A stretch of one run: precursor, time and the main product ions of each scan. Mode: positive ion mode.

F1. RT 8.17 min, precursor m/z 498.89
|Ion m/z|RelativeIntensity|
|---|---|
|226.95|100|
|497.30|47|
|76.52|32|
|351.25|30|
|430.91|25|
|227.95|23|
|495.21|23|
|144.41|21|
|460.81|20|
|362.93|19|
|142.06|16|
|363.93|16|
|457.30|16|
|385.24|15|
|405.82|15|
|294.93|12|
|455.12|11|
|82.44|9|
|227.05|8|
|451.24|8|
|302.68|4|
|375.08|3|

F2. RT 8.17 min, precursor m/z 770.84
|Ion m/z|RelativeIntensity|
|---|---|
|226.95|100|
|498.89|68|
|566.89|67|
|430.92|64|
|702.86|60|
|498.92|53|
|635.88|52|
|145.60|50|
|487.34|50|
|634.88|47|
|95.47|46|
|235.28|46|
|532.84|45|
|384.50|38|
|499.91|36|
|299.19|35|
|636.88|35|
|767.48|35|
|363.94|34|
|441.29|32|
|499.70|32|
|639.13|32|
|753.54|31|
|158.96|29|
|754.16|29|
|626.83|27|
|705.49|25|
|702.77|23|

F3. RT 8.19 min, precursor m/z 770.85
|Ion m/z|RelativeIntensity|
|---|---|
|498.90|100|
|362.94|94|
|226.95|72|
|294.94|53|
|567.90|49|
|430.91|47|
|430.95|47|
|320.86|43|
|130.20|42|
|410.20|41|
|158.96|40|
|548.48|37|
|211.44|36|
|435.29|35|
|686.89|34|
|634.87|33|
|702.88|33|
|301.05|32|
|566.89|32|
|767.45|31|
|770.83|31|
|500.91|30|
|503.30|30|
|297.59|28|
|641.14|26|
|635.88|25|
|226.87|24|
|553.03|23|

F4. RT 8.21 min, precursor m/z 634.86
|Ion m/z|RelativeIntensity|
|---|---|
|226.95|100|
|362.93|99|
|631.43|96|
|632.44|84|
|498.88|49|
|430.91|45|
|632.73|42|
|634.47|37|
|363.91|36|
|455.37|34|
|631.51|32|
|170.23|30|
|602.36|29|
|86.42|27|
|632.55|27|
|317.11|26|
|630.26|26|
|297.23|25|
|594.32|25|
|634.61|25|
|235.53|24|
|315.22|24|
|631.35|24|
|348.38|23|
|603.94|23|
|566.89|22|
|158.96|22|
|184.89|22|

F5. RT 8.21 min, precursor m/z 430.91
|Ion m/z|RelativeIntensity|
|---|---|
|226.95|100|
|158.00|18|
|90.98|17|
|292.93|17|
|228.95|14|
|362.91|14|
|158.95|14|
|429.23|13|
|226.79|12|
|346.78|12|
|208.59|11|
|252.89|11|
|298.03|11|
|428.39|10|
|431.18|9|
|387.92|8|
|429.31|7|
|227.21|3|
|231.00|3|

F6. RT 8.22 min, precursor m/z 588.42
|Ion m/z|RelativeIntensity|
|---|---|
|588.41|100|
|184.90|97|
|494.66|92|
|586.89|87|
|394.47|69|
|362.92|64|
|79.31|63|
|518.97|55|
|458.84|53|
|520.30|48|
|585.53|45|
|227.96|42|
|585.45|39|
|112.52|16|
|296.86|10|

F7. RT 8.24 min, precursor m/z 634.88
|Ion m/z|RelativeIntensity|
|---|---|
|226.95|100|
|430.91|56|
|632.45|35|
|631.44|32|
|362.93|32|
|431.93|30|
|145.99|28|
|260.28|28|
|158.97|26|
|227.96|26|
|498.90|25|
|566.88|24|
|634.86|23|
|364.94|23|
|277.16|22|
|619.62|22|
|566.89|20|
|305.14|19|
|499.10|19|
|285.59|18|
|631.41|18|
|635.17|18|
|223.64|17|
|151.00|16|
|302.21|16|
|229.70|15|
|501.87|15|
|90.97|14|

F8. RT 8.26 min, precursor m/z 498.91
|Ion m/z|RelativeIntensity|
|---|---|
|226.95|100|
|362.93|91|
|227.96|45|
|346.65|28|
|366.90|26|
|158.96|25|
|497.26|24|
|457.12|22|
|496.82|22|
|155.40|20|
|496.34|17|
|498.90|17|
|430.95|17|
|444.40|15|
|188.20|13|
|386.18|13|
|157.13|12|
|488.68|11|
|239.38|6|
|134.53|5|
|325.14|5|
|159.02|3|
|450.44|3|

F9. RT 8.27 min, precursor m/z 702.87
|Ion m/z|RelativeIntensity|
|---|---|
|566.88|100|
|226.96|85|
|430.91|81|
|699.06|63|
|294.94|54|
|158.97|53|
|264.28|45|
|430.97|45|
|149.09|44|
|671.45|43|
|430.23|42|
|325.85|41|
|566.91|39|
|362.91|36|
|498.90|36|
|322.89|35|
|431.92|34|
|634.87|34|
|510.24|32|
|246.95|31|
|299.20|30|
|473.29|30|
|429.84|29|
|520.81|29|
|128.84|28|
|702.86|28|
|569.89|25|
|159.96|22|

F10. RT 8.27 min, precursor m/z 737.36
|Ion m/z|RelativeIntensity|
|---|---|
|226.95|100|
|735.47|48|
|158.97|46|
|699.98|43|
|634.88|42|
|532.10|38|
|348.06|35|
|430.91|33|
|556.86|33|
|702.87|33|
|706.84|33|
|737.47|32|
|301.25|31|
|628.30|30|
|734.06|29|
|735.38|29|
|737.66|29|
|672.86|28|
|600.91|27|
|362.93|24|
|566.86|24|
|350.27|24|
|339.17|22|
|733.37|21|
|226.42|18|
|112.96|5|
|176.28|4|
|258.98|4|

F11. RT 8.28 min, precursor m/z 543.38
|Ion m/z|RelativeIntensity|
|---|---|
|543.38|100|
|345.59|12|
|540.82|12|
|498.91|12|
|268.97|11|
|274.89|11|
|337.03|11|
|273.18|11|
|541.36|11|
|184.88|11|
|215.14|11|
|430.92|11|
|539.82|11|
|336.93|9|
|294.94|9|
|277.14|8|
|300.11|7|
|442.87|7|
|540.66|7|
|409.16|7|
|430.86|7|
|540.86|7|
|233.99|6|
|541.50|6|
|543.31|5|
|233.83|5|
|232.40|5|
|439.89|5|

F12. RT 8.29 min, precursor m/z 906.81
|Ion m/z|RelativeIntensity|
|---|---|
|634.87|100|
|226.95|88|
|702.86|70|
|770.85|67|
|838.86|66|
|158.96|63|
|566.91|61|
|362.95|58|
|498.90|45|
|903.74|44|
|430.91|42|
|703.85|40|
|726.93|38|
|434.90|37|
|638.76|33|
|771.86|31|
|381.04|30|
|586.79|29|
|292.93|28|
|497.10|28|
|771.82|28|
|419.40|27|
|635.90|26|
|701.26|26|
|805.84|26|
|345.18|24|
|503.05|23|
|895.10|23|

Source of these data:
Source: Homo sapiens
Acquired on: maXis
Study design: Skin swab samples were collected from 17 facial spots of one volunteer every day for 10 days to map the skin surface chemistry over time. Beauty products used by the subject were also analysed to relate skin molecules to product exposure.
Preparation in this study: Skin swabs extracted in 50% ethanol, analysed by LC-MS/MS on a Bruker maXis qTOF.
Material: facial skin swab
Time: day 10
Project: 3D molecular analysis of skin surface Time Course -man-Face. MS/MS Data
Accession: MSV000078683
